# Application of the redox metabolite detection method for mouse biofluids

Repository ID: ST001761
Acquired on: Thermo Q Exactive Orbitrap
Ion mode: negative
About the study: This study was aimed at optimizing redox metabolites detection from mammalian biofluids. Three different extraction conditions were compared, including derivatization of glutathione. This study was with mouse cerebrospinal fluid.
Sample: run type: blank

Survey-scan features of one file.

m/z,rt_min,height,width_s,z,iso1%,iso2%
168.084,10.58,1.2e5,48,-,-,-
92.023,10.58,5.1e4,51,-,-,-
280.907,10.58,3.6e4,82,-,-,-
194.085,10.58,3.6e4,48,-,-,-
134.975,10.58,3.6e4,51,-,-,-
134.049,10.58,3.2e4,51,-,-,-
152.038,10.58,2.8e4,48,-,-,-
114.938,10.62,1.2e5,11,-,-,-
232.928,10.62,1.1e5,42,-,-,-
223.032,10.62,9.4e4,51,-,-,-
184.963,10.62,3.3e4,24,-,-,-
266.154,10.62,3.2e4,21,-,-,-
313.934,10.62,3.0e4,21,-,-,-
250.951,10.62,2.9e4,34,-,-,-
173.960,10.65,8.9e4,48,-,-,-
249.159,10.72,1.9e5,6,-,-,-
264.171,10.72,1.5e5,4,-,-,-
279.244,10.72,7.5e4,4,-,-,-
250.155,10.72,6.0e4,7,-,-,-
294.915,10.72,4.6e4,8,-,-,-
166.046,10.72,2.8e4,22,-,-,-
261.160,10.74,2.7e5,6,-,-,-
281.260,10.74,2.6e5,8,-,-,-
222.924,10.76,1.9e5,7,-,-,-
185.120,10.76,1.7e5,7,-,-,-
115.042,10.76,1.4e5,22,-,-,-
124.946,10.76,8.7e4,22,-,-,-
73.031,10.76,8.3e4,22,-,-,-
96.980,10.76,8.2e4,11,-,-,-
103.005,10.76,7.9e4,22,-,-,-
174.963,10.76,5.0e4,9,-,-,-
105.938,10.76,3.6e4,22,-,-,-
222.916,10.80,1.9e5,73,-,-,-
102.058,10.80,1.5e5,22,-,-,-
87.047,10.80,1.5e5,11,-,-,-
80.966,10.80,9.0e4,22,-,-,-
328.881,10.80,6.5e4,66,-,-,-
89.026,10.83,2.1e5,22,-,-,-
101.062,10.83,1.9e5,22,-,-,-
112.987,10.83,1.3e5,22,-,-,-
182.990,10.83,1.3e5,15,-,-,-
95.982,10.83,1.2e5,18,-,-,-
282.253,10.83,6.2e4,183,1,17,-
145.124,10.83,5.2e4,182,-,-,-
269.250,10.83,4.7e4,60,-,-,-
341.112,10.85,5.7e4,13,1,17,-
165.021,10.87,3.3e5,11,-,-,-
154.949,10.87,2.6e5,11,-,-,-
76.971,10.87,1.9e5,18,-,-,-
84.010,10.87,7.9e4,22,-,-,-
144.112,10.87,7.8e4,15,-,-,-
116.936,10.87,6.9e4,24,-,-,-
298.915,10.87,5.4e4,74,-,-,-
166.958,10.87,3.5e4,70,-,-,-
100.987,10.91,2.3e5,22,-,-,-
133.946,10.91,2.3e5,18,-,-,-
90.973,10.91,2.0e5,22,-,-,-
188.940,10.91,1.8e5,72,-,-,-
128.037,10.91,1.2e5,22,-,-,-
140.979,10.91,1.1e5,11,-,-,-
171.104,10.91,1.1e5,11,-,-,-
168.083,10.91,1.1e5,15,-,-,-
182.965,10.91,6.2e4,182,-,-,-
170.029,10.91,3.9e4,105,-,-,-
94.994,10.91,3.8e4,22,-,-,-
155.072,10.91,3.4e4,182,-,-,-
221.184,10.91,3.2e4,16,-,-,-
93.036,10.94,1.8e5,22,-,-,-
129.094,10.94,1.7e5,22,-,-,-
128.998,10.94,1.6e5,15,-,-,-
283.265,10.94,1.4e5,186,-,-,-
129.057,10.94,1.0e5,18,-,-,-
250.146,10.94,7.1e4,183,-,-,-
244.908,10.94,6.5e4,23,-,-,-
155.109,10.94,5.7e4,15,-,-,-
74.995,10.94,4.7e4,26,-,-,-
141.093,10.94,4.3e4,33,-,-,-
93.019,10.94,3.5e4,11,-,-,-
123.057,10.94,3.0e4,131,-,-,-
171.141,10.98,4.0e5,15,1,15,-
165.042,10.98,2.9e5,15,-,-,-
162.962,10.98,1.4e5,15,-,-,-
135.946,10.98,1.3e5,15,-,-,-
117.021,10.98,1.2e5,22,-,-,-
241.218,10.98,1.0e5,187,-,-,-
177.094,10.98,8.1e4,15,-,-,-
138.021,10.98,7.9e4,15,-,-,-
101.026,10.98,5.3e4,22,-,-,-
183.103,10.98,4.3e4,182,-,-,-
125.901,10.98,3.2e4,13,-,-,-
163.062,11.02,6.2e4,182,-,-,-
200.175,11.02,5.9e4,184,-,-,-
320.898,11.02,5.3e4,73,-,-,-
220.938,11.02,5.3e4,13,-,-,-
284.269,11.02,3.8e4,54,-,-,-
105.056,11.02,3.6e4,214,-,-,-
232.926,11.05,1.1e5,77,-,-,-
256.237,11.05,1.0e5,186,-,-,-
204.915,11.05,8.2e4,68,-,-,-
172.956,11.05,5.5e4,9,-,-,-
334.898,11.05,5.1e4,69,1,19,-
134.048,11.05,3.4e4,79,-,-,-
93.019,11.05,2.9e4,20,-,-,-
123.903,11.09,8.5e4,77,-,-,-
134.974,11.09,4.8e4,31,-,-,-
113.025,11.09,3.0e4,223,-,-,-
112.986,11.13,1.3e5,166,-,-,-
182.989,11.13,1.1e5,112,-,-,-
239.061,11.13,8.6e4,184,-,-,-
163.114,11.13,6.6e4,79,-,-,-
87.046,11.16,1.5e5,48,-,-,-
166.055,11.16,1.5e5,74,-,-,-
114.937,11.16,1.4e5,9,-,-,-
102.057,11.16,1.2e5,7,-,-,-
140.967,11.16,5.8e4,72,-,-,-
111.021,11.16,3.8e4,242,-,-,-
170.998,11.16,3.4e4,28,-,-,-
169.099,11.16,3.2e4,70,-,-,-
156.944,11.20,2.3e5,59,-,-,-
89.025,11.20,2.3e5,64,-,-,-
154.948,11.20,2.2e5,53,-,-,-
122.968,11.20,1.3e5,55,-,-,-
246.931,11.20,8.0e4,70,-,-,-
116.960,11.20,4.0e4,147,-,-,-
93.019,11.20,4.0e4,22,-,-,-
152.037,11.20,3.5e4,35,-,-,-
394.853,11.20,3.4e4,18,-,-,-
312.916,11.20,3.4e4,65,-,-,-
212.076,11.20,3.2e4,182,-,-,-
238.890,11.20,3.1e4,22,-,-,-
159.067,11.20,2.8e4,55,-,-,-
227.072,11.24,6.3e4,183,-,-,-
174.956,11.24,5.6e4,74,-,-,-
224.085,11.24,5.3e4,29,-,-,-
96.970,11.27,3.8e4,79,-,-,-
310.880,11.27,3.6e4,49,-,-,-
394.966,11.29,2.5e5,7,1,15,-
96.978,11.31,8.5e4,15,-,-,-
116.935,11.31,6.1e4,131,-,-,-
102.056,11.35,1.7e5,50,-,-,-
173.959,11.42,8.2e4,77,-,-,-
94.993,11.42,4.2e4,22,-,-,-
125.901,11.42,3.5e4,28,-,-,-
90.972,11.45,2.4e5,31,-,-,-
116.929,11.45,2.1e5,110,-,-,-
128.036,11.49,1.3e5,44,-,-,-
279.234,11.49,7.4e4,135,1,22,-
74.994,11.49,5.4e4,59,-,-,-
237.125,11.53,1.7e5,4,1,14,-
239.141,11.53,6.0e4,7,-,-,-
133.015,11.53,4.8e4,53,-,-,-
115.004,11.53,4.6e4,118,-,-,-
76.970,11.60,1.9e5,64,-,-,-
144.112,11.60,8.6e4,162,-,-,-
177.093,11.64,1.0e5,166,-,-,-
180.959,11.64,9.1e4,74,-,-,-
149.010,11.64,3.0e4,182,-,-,-
313.932,11.67,4.2e4,45,-,-,-
93.019,11.67,3.4e4,26,-,-,-
163.077,11.67,2.8e4,18,-,-,-
257.926,11.71,2.9e4,17,-,-,-
185.113,11.75,1.9e5,182,-,-,-
73.030,11.75,9.6e4,125,-,-,-
280.906,11.75,3.8e4,72,-,-,-
101.061,11.78,2.0e5,57,-,-,-
154.015,11.78,3.7e4,118,-,-,-
125.901,11.78,3.5e4,13,-,-,-
221.183,11.78,3.0e4,9,-,-,-
220.937,11.82,4.7e4,14,-,-,-
194.083,11.82,3.9e4,74,-,-,-
155.948,11.82,3.0e4,18,-,-,-
96.960,11.86,2.1e5,15,-,-,-
133.945,11.89,2.3e5,18,-,-,-
138.020,11.93,9.7e4,140,-,-,-
146.025,11.93,5.3e4,182,-,-,-
135.946,11.97,1.3e5,48,-,-,-
118.042,11.97,7.3e4,246,-,-,-
210.973,11.97,5.8e4,28,-,-,-
114.937,12.00,9.8e4,7,-,-,-
88.988,12.04,1.4e5,33,-,-,-
288.951,12.04,1.2e5,13,-,-,-
194.907,12.04,9.3e4,120,-,-,-
110.025,12.04,7.3e4,188,-,-,-
326.189,12.04,6.0e4,53,-,-,-
499.151,12.04,5.6e4,7,-,-,-
366.929,12.04,4.3e4,8,-,-,-
287.954,12.04,4.2e4,9,-,-,-
189.041,12.04,3.7e4,13,-,-,-
137.987,12.04,3.2e4,112,-,-,-
153.093,12.04,3.1e4,127,-,-,-
337.207,12.04,2.9e4,7,-,-,-
98.956,12.08,1.1e5,9,-,-,-
258.883,12.08,4.3e4,33,-,-,-
93.019,12.08,3.5e4,20,-,-,-
165.041,12.11,3.2e5,169,1,5,-
96.962,12.11,2.4e5,9,-,-,-
133.945,12.11,2.2e5,9,-,-,-
87.046,12.11,1.5e5,28,-,-,-
133.088,12.11,9.7e4,188,-,-,-
220.148,12.11,4.3e4,8,-,-,-
254.858,12.11,4.2e4,20,-,-,-
238.880,12.11,3.2e4,13,-,-,-
94.978,12.11,3.1e4,13,-,-,-
199.099,12.11,2.8e4,18,-,-,-
121.030,12.15,4.0e5,13,-,-,-
238.893,12.15,1.6e5,22,-,-,-
128.998,12.15,1.5e5,26,-,-,-
102.056,12.15,1.2e5,72,-,-,-
143.072,12.15,9.6e4,182,-,-,-
152.918,12.15,9.5e4,28,-,-,-
192.911,12.15,7.7e4,37,-,-,-
218.906,12.15,5.7e4,20,-,-,-
134.917,12.15,5.4e4,26,-,-,-
456.810,12.15,4.8e4,12,-,-,-
232.876,12.15,3.9e4,18,-,-,-
380.825,12.15,3.9e4,19,-,-,-
174.938,12.18,3.2e5,13,-,-,-
158.935,12.18,2.3e5,33,-,-,-
197.988,12.18,1.8e5,96,-,-,-
98.956,12.18,1.6e5,13,-,-,-
270.926,12.18,1.6e5,13,-,-,-
260.874,12.18,1.5e5,24,-,-,-
336.861,12.18,1.4e5,17,-,-,-
348.905,12.18,1.2e5,14,1,17,-
95.981,12.18,1.2e5,22,-,-,-
330.894,12.18,1.2e5,11,1,11,18
492.934,12.18,1.2e5,4,1,12,14
224.907,12.18,1.2e5,36,-,-,-
253.915,12.18,1.0e5,10,-,-,-
254.912,12.18,9.1e4,11,-,-,-
218.945,12.18,8.9e4,22,-,-,-
138.971,12.18,7.7e4,20,-,-,-
358.843,12.18,7.6e4,18,-,-,-
313.006,12.18,7.5e4,18,-,-,-
153.998,12.18,6.9e4,182,-,-,-
137.941,12.18,6.5e4,197,-,-,-
176.933,12.18,5.2e4,31,-,-,-
196.924,12.18,4.9e4,11,-,-,-
136.941,12.18,4.5e4,28,-,-,-
390.984,12.18,3.8e4,21,-,-,-
223.988,12.18,3.4e4,18,-,-,-
298.049,12.18,3.3e4,19,-,-,-
98.965,12.18,3.2e4,15,-,-,-
426.882,12.18,2.9e4,13,-,-,-
209.031,12.18,2.9e4,18,-,-,-
97.960,12.18,2.8e4,13,-,-,-
200.987,12.22,6.4e4,33,-,-,-
402.807,12.22,3.5e4,22,-,-,-
143.916,12.22,3.0e4,96,-,-,-
191.021,12.22,2.9e4,24,-,-,-
236.913,12.24,4.5e4,35,-,-,-
135.946,12.26,1.5e5,103,-,-,-
96.978,12.26,7.7e4,22,-,-,-
169.124,12.26,4.9e4,182,-,-,-
122.025,12.26,4.3e4,399,-,-,-
149.098,12.26,3.5e4,182,-,-,-
300.868,12.26,3.4e4,23,-,-,-
223.029,12.29,8.5e4,138,-,-,-
171.067,12.29,4.9e4,182,-,-,-
116.984,12.29,3.2e4,13,-,-,-
159.067,12.29,2.9e4,103,-,-,-
394.968,12.33,3.0e5,5,1,13,9
325.186,12.33,2.7e5,121,-,-,-
311.170,12.33,2.6e5,119,1,19,-
265.149,12.33,2.3e5,41,1,12,-
339.202,12.33,2.0e5,70,1,20,4
485.137,12.33,4.5e4,11,-,-,-
175.026,12.33,4.4e4,28,-,-,-
513.168,12.33,4.2e4,10,1,31,-
196.012,12.33,3.0e4,48,-,-,-
439.116,12.33,2.8e4,10,-,-,-
499.152,12.35,4.6e4,13,1,34,-
133.945,12.37,2.6e5,39,-,-,-
135.030,12.37,1.9e5,68,-,-,-
233.156,12.37,1.5e5,186,-,-,-
155.108,12.37,6.1e4,166,-,-,-
111.009,12.37,5.0e4,50,-,-,-
166.041,12.37,3.7e4,182,-,-,-
309.175,12.37,3.2e4,24,-,-,-
93.035,12.40,1.8e5,99,-,-,-
87.009,12.40,6.5e4,292,-,-,-
92.022,12.40,5.2e4,188,-,-,-
264.900,12.40,5.1e4,37,-,-,-
96.978,12.44,8.7e4,11,-,-,-
371.068,12.44,5.6e4,102,-,-,-
138.985,12.44,5.4e4,35,-,-,-
185.083,12.44,3.4e4,182,-,-,-
187.098,12.44,3.2e4,92,-,-,-
151.077,12.44,3.0e4,147,-,-,-
166.958,12.48,3.3e4,13,-,-,-
90.972,12.55,1.7e5,105,-,-,-
228.932,12.55,1.5e5,87,-,-,-
262.908,12.55,5.4e4,85,-,-,-
93.019,12.55,3.3e4,22,-,-,-
95.980,12.59,1.3e5,66,-,-,-
199.001,12.59,5.1e4,182,-,-,-
166.023,12.59,3.8e4,182,-,-,-
235.954,12.59,3.7e4,7,-,-,-
133.015,12.59,2.8e4,11,-,-,-
84.009,12.62,8.0e4,118,-,-,-
182.010,12.62,7.0e4,182,-,-,-
140.967,12.62,3.8e4,155,-,-,-
334.897,12.62,3.4e4,21,-,-,-
157.088,12.66,1.0e5,184,-,-,-
171.103,12.70,1.4e5,173,-,-,-
80.965,12.70,1.1e5,160,-,-,-
96.978,12.70,8.4e4,9,-,-,-
184.968,12.70,4.9e4,92,-,-,-
115.040,12.73,1.5e5,162,-,-,-
117.020,12.73,1.3e5,175,-,-,-
204.914,12.73,5.8e4,90,-,-,-
126.905,12.73,3.6e4,85,-,-,-
394.966,12.77,2.7e5,4,-,-,-
234.872,12.77,1.8e5,19,-,-,-
87.045,12.77,1.6e5,39,-,-,-
242.873,12.77,1.4e5,18,-,-,-
135.046,12.77,6.2e4,241,-,-,-
244.985,12.77,3.0e4,11,-,-,-
159.894,12.81,4.9e4,20,-,-,-
161.894,12.81,4.0e4,18,-,-,-
158.893,12.81,3.3e4,20,-,-,-
93.019,12.81,3.0e4,11,-,-,-
107.051,12.81,3.0e4,195,-,-,-
100.041,12.81,2.9e4,94,-,-,-
133.066,12.81,2.8e4,153,-,-,-
240.871,12.84,2.9e5,19,-,-,-
238.870,12.84,2.3e5,18,-,-,-
237.871,12.84,2.2e5,17,-,-,-
239.872,12.84,1.4e5,15,-,-,-
236.871,12.84,1.2e5,17,-,-,-
158.127,12.84,1.0e5,169,-,-,-
96.977,12.84,9.5e4,13,-,-,-
162.894,12.84,8.3e4,20,-,-,-
160.893,12.84,6.4e4,18,-,-,-
156.895,12.84,5.3e4,18,-,-,-
316.848,12.84,4.0e4,15,-,-,-
315.849,12.84,4.0e4,13,-,-,-
164.896,12.84,3.8e4,20,-,-,-
318.849,12.86,5.4e4,14,-,-,-
194.940,12.88,4.6e4,85,-,-,-
185.155,12.91,1.0e5,182,-,-,-
294.904,12.91,4.0e4,72,-,-,-
213.144,12.91,3.3e4,164,-,-,-
313.932,12.99,4.3e4,55,-,-,-
168.083,13.02,1.2e5,166,-,-,-
114.936,13.02,8.1e4,11,-,-,-
213.187,13.02,8.0e4,182,-,-,-
101.061,13.06,1.9e5,68,-,-,-
94.993,13.06,1.3e5,66,-,-,-
169.088,13.06,5.5e4,182,-,-,-
129.056,13.10,1.1e5,164,-,-,-
93.019,13.10,3.6e4,39,-,-,-
199.098,13.10,3.4e4,42,-,-,-
133.945,13.13,2.7e5,15,-,-,-
100.986,13.13,2.1e5,105,-,-,-
198.955,13.13,1.0e5,184,-,-,-
328.880,13.13,4.9e4,25,-,-,-
206.950,13.21,9.8e4,88,-,-,-
258.922,13.24,1.0e5,84,-,-,-
114.937,13.24,9.6e4,9,-,-,-
96.978,13.24,8.6e4,9,-,-,-
128.036,13.28,1.4e5,112,-,-,-
188.940,13.28,1.3e5,94,-,-,-
89.025,13.32,2.2e5,11,-,-,-
135.030,13.32,2.1e5,26,-,-,-
129.093,13.32,1.9e5,155,-,-,-
205.161,13.32,8.5e4,182,-,-,-
101.025,13.32,6.9e4,175,-,-,-
161.010,13.32,4.2e4,182,-,-,-
260.929,13.32,2.8e4,37,-,-,-
101.061,13.35,1.7e5,39,-,-,-
310.903,13.35,3.2e4,10,-,-,-
76.970,13.39,2.2e5,33,-,-,-
116.929,13.39,1.4e5,46,-,-,-
262.154,13.39,5.9e4,186,-,-,-
220.937,13.39,5.2e4,27,-,-,-
154.948,13.43,2.0e5,90,-,-,-
151.041,13.43,1.3e5,169,-,-,-
105.020,13.43,7.3e4,195,-,-,-
197.959,13.43,3.1e4,162,-,-,-
138.020,13.46,9.1e4,28,-,-,-
235.122,13.46,5.1e4,48,-,-,-
228.206,13.46,4.3e4,33,-,-,-
173.958,13.50,8.2e4,90,-,-,-
199.135,13.50,2.9e4,53,-,-,-
133.945,13.54,2.8e5,20,-,-,-
128.997,13.54,1.9e5,83,-,-,-
95.981,13.54,1.4e5,28,-,-,-
73.030,13.54,9.0e4,39,-,-,-
96.978,13.54,8.5e4,18,-,-,-
150.003,13.54,3.9e4,182,-,-,-
257.925,13.54,3.1e4,75,-,-,-
124.945,13.57,1.1e5,121,-,-,-
298.914,13.57,7.9e4,82,-,-,-
254.920,13.57,6.8e4,65,-,-,-
179.990,13.57,5.4e4,182,-,-,-
94.993,13.61,1.6e5,24,-,-,-
102.056,13.64,1.0e5,39,-,-,-
133.945,13.68,2.6e5,9,-,-,-
276.933,13.68,6.0e4,82,-,-,-
